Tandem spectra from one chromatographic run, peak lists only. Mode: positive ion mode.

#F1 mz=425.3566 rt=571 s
425.353:100 423.246:51 255.122:36 374.323:36 104.105:35 173.023:32 121.068:32 148.083:31 423.192:31 282.307:30 123.116:29 173.005:28 151.143:27 107.082:27 297.104:27 373.315:27 397.209:27 111.072:26 123.033:26 171.156:26 181.079:26 359.239:26

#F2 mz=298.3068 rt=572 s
298.310:100 227.085:20 240.896:20 121.057:19 102.093:18 199.005:18 242.242:18 296.240:18 190.949:17 121.095:16 296.281:16 187.927:14 264.082:13 283.178:12

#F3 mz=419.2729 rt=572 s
419.270:100 149.024:46 417.289:36 417.364:35 163.073:31 233.077:29 207.148:28 345.175:25 191.061:25 221.120:25 315.186:25 142.060:24 365.188:24 220.138:22 402.303:22 205.130:22 304.172:22 359.272:22 101.055:21 123.080:21 139.039:21 237.109:21

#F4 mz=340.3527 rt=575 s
340.353:100 338.343:20 181.084:17 150.131:16 270.285:16 179.110:15 298.315:15 134.994:15 88.081:15 146.941:15 215.768:14 270.318:14 296.328:14 271.320:13 109.100:13 215.061:13 133.100:12 280.287:12 135.117:12 144.139:11 128.139:11 240.223:10

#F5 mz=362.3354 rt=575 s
119.085:100 321.232:97 226.951:93 121.057:88 158.964:88 241.158:87 223.124:85 169.059:83 305.213:83 191.066:75 277.154:73 269.046:72 298.195:72 360.362:72 90.975:70 303.162:70 149.133:68 219.099:68 319.127:67 345.126:67 202.167:65 183.018:58

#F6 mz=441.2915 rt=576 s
438.501:100 439.501:41 139.106:20 243.113:19 352.684:19 123.083:17 286.162:17 137.090:16 308.099:16 375.749:16 347.155:16 139.031:15 381.181:15 269.124:15 329.207:15 387.283:15 214.253:14 215.088:14 221.220:14 183.058:14 307.153:14 416.294:14

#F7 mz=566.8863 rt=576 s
226.947:100 564.867:54 438.466:42 505.458:33 564.384:33 565.369:31 292.159:31 362.922:30 198.233:29 404.144:28 362.929:27 325.132:27 264.285:26 507.369:26 244.169:25 521.381:25 232.130:24 184.199:24 499.257:24 279.997:23 115.069:23 195.096:23

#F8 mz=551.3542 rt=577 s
551.351:100 440.247:54 127.147:51 402.318:51 123.114:50 502.366:50 549.344:50 226.943:49 421.222:47 404.249:46 165.082:45 309.176:45 548.390:45 239.083:44 301.213:44 305.095:44 137.123:43 198.149:43 307.135:43 351.336:43 277.207:42 487.396:42

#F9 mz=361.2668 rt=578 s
249.177:100 226.944:96 237.117:96 300.292:96 180.985:94 193.119:94 207.164:94 293.169:94 303.120:91 271.153:89 133.985:85 190.083:83 301.165:81 334.155:81 159.974:79 245.162:79 265.146:77 305.161:77 158.966:74 151.148:72 305.206:72 302.178:70

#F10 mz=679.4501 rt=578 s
679.458:100 677.392:71 552.336:41 677.452:38 155.103:34 545.445:31 200.121:26 608.389:26 273.037:25 389.256:25 194.082:25 331.247:25 349.235:24 617.487:24 476.343:23 495.303:23 564.456:23 143.109:23 205.084:23 583.530:23 592.822:22 149.089:22

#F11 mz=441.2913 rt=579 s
439.502:100 438.501:91 147.116:33 171.112:28 281.124:26 125.062:24 126.135:24 327.228:23 283.114:23 383.233:23 193.152:22 189.020:22 205.087:22 236.129:22 251.123:22 217.154:21 425.231:21 137.130:21 175.029:20 249.212:20 382.135:20 139.076:19

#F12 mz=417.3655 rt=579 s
149.025:100 417.366:34 361.262:34 289.144:33 245.150:30 193.079:29 110.105:28 345.282:28 291.083:28 291.222:28 327.347:27 397.178:27 415.198:27 362.269:26 371.226:26 329.197:26 111.007:25 137.084:25 305.165:25 322.214:25 331.288:25 348.187:25

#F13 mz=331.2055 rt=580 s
331.207:100 247.149:25 276.191:22 150.066:21 255.157:19 222.110:18 301.159:18 273.134:17 121.099:16 173.060:16 210.112:16 240.254:16 131.087:15 209.074:14 221.034:14 213.038:13 215.115:13 275.233:7

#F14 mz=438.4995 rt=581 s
438.503:100 137.063:16 122.067:16 271.337:15 251.086:14 349.240:14 111.082:13 151.147:13 247.246:13 186.217:12 217.128:12 364.181:12 232.898:12 133.116:11 163.111:11 181.106:11 277.076:11 320.684:11 349.191:11 132.076:11 223.098:11 252.168:11

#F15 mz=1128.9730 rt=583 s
466.533:100 467.537:56 468.540:11 242.956:8 526.943:6 428.375:6 193.092:6 411.417:6 368.097:5 426.918:5 466.348:5 559.443:5 572.936:5 584.793:5 1128.968:5 646.276:5 435.170:5 242.925:5 464.783:5 525.268:5 379.181:4 469.530:4

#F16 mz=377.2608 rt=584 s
375.246:100 375.307:51 177.129:48 317.192:46 319.200:46 165.054:46 158.962:45 219.074:45 315.176:45 316.202:42 235.085:41 277.132:41 261.154:38 377.264:37 185.057:35 317.130:35 237.115:34 320.161:34 109.103:33 165.084:33 263.163:33 358.299:33

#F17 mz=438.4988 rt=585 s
438.501:100 289.181:27 366.689:22 396.769:21 289.249:20 378.200:20 193.097:20 333.240:20 155.098:19 239.080:19 307.157:19 276.327:19 193.064:19 238.136:18 123.034:18 239.028:16 111.118:16 214.257:16 229.120:16 232.910:16 238.109:16 251.201:16

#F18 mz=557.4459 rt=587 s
557.450:100 554.373:35 498.272:31 311.288:31 555.377:30 158.960:28 555.440:27 226.951:26 555.509:24 539.178:24 389.358:23 335.179:22 379.168:22 284.300:21 244.110:20 311.312:20 497.285:20 555.597:20 133.102:19 288.927:19 128.951:18 150.976:18

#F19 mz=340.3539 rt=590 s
340.355:100 121.099:21 116.101:16 325.190:15 139.107:13 88.078:13 207.092:13 243.135:13 228.250:12 164.109:12 102.090:12 228.129:11 184.161:11 147.118:11 203.048:10 231.118:10 268.133:10 168.997:10 176.147:9 135.112:9 199.159:9 237.219:9

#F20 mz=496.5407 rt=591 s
496.544:100 494.528:65 158.962:40 226.950:25 494.316:22 254.276:18 493.358:18 493.548:17 240.268:17 478.535:16 479.536:16 207.007:15 493.259:15 347.293:13 455.326:13 249.152:13 361.282:13 132.981:12 176.211:12 266.175:12 183.099:12 244.259:12

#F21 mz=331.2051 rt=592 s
331.206:100 177.132:22 273.149:20 329.204:19 123.113:18 239.108:18 160.110:16 241.279:16 87.037:15 289.147:14 290.183:13 181.079:13 193.080:12 151.983:11 170.914:11 209.134:10 257.128:10 128.951:9 185.127:7 157.077:7 240.257:6

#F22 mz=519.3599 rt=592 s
519.364:100 517.431:43 407.237:27 517.377:27 516.443:16 459.416:15 385.269:12 517.191:11 429.364:11 517.387:11 408.246:11 419.289:11 516.294:10 123.078:9 252.126:9 303.150:9 307.191:9 449.302:9 517.548:9 318.207:9 255.147:8 179.136:8

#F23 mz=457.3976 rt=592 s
457.402:100 249.190:22 415.313:22 131.164:21 195.068:21 265.111:20 236.245:20 247.092:20 259.121:20 145.990:19 273.143:19 454.290:19 123.047:18 253.877:18 391.226:18 236.187:18 273.173:18 315.158:17 335.274:17 177.163:17 440.115:17 184.880:17

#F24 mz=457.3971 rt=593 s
457.401:100 193.083:55 401.262:52 151.106:51 209.114:51 337.117:51 293.073:50 347.145:50 394.797:50 122.095:49 183.126:47 109.094:46 416.311:46 195.093:44 233.108:44 273.146:44 278.143:44 393.193:44 403.282:44 455.267:44 225.080:43 313.196:43

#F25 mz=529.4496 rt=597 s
527.440:100 529.449:31 527.315:13 445.237:11 417.267:11 226.947:10 110.910:10 463.286:9 191.177:9 249.159:9 249.061:8 259.823:8 127.110:8 221.144:8 333.272:8 460.343:8 459.425:8 115.072:8 165.041:8 194.158:8 291.229:8 395.201:8

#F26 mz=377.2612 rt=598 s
375.233:100 377.264:63 317.168:58 317.228:44 46.921:43 292.157:40 319.149:39 375.284:38 207.091:37 345.330:36 262.141:36 357.169:36 150.932:35 153.013:35 165.087:34 193.080:34 265.283:34 333.239:34 122.093:33 303.107:33 236.095:32 247.123:32

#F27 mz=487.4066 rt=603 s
487.413:100 485.388:57 216.917:29 433.365:23 279.173:22 357.204:22 427.304:22 408.809:22 158.970:21 454.779:21 147.046:20 178.092:20 265.110:20 335.187:20 205.122:19 223.091:19 174.938:19 262.190:19 399.188:19 291.223:18 363.229:18 233.120:17

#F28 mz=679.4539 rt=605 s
679.461:100 226.951:44 677.449:42 607.388:40 677.394:40 270.981:35 552.351:29 664.461:28 394.401:27 663.460:27 158.961:20 585.500:20 99.079:19 136.118:19 440.295:19 466.496:19 611.465:19 242.921:18 195.138:18 284.912:18 522.029:18 400.254:17

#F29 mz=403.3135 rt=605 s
401.308:100 403.318:77 205.085:49 347.175:46 315.236:37 99.041:34 209.077:34 289.131:34 123.034:33 132.987:31 264.160:30 387.259:30 275.157:30 293.145:30 319.224:30 401.205:30 130.159:29 346.208:29 189.094:28 261.105:28 269.034:27 301.146:27

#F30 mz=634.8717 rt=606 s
226.949:100 362.926:90 294.936:57 430.912:50 130.159:31 632.545:23 633.352:22 332.256:21 567.048:21 631.365:19 631.449:19 193.972:19 215.138:19 139.149:18 305.204:18 632.448:18 631.558:17 135.006:17 315.183:17 598.897:17 223.131:16 309.159:16

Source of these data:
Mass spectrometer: maXis
Setting: coral reef ARMS plate
Study: Indonesian Coral Reef ARMS
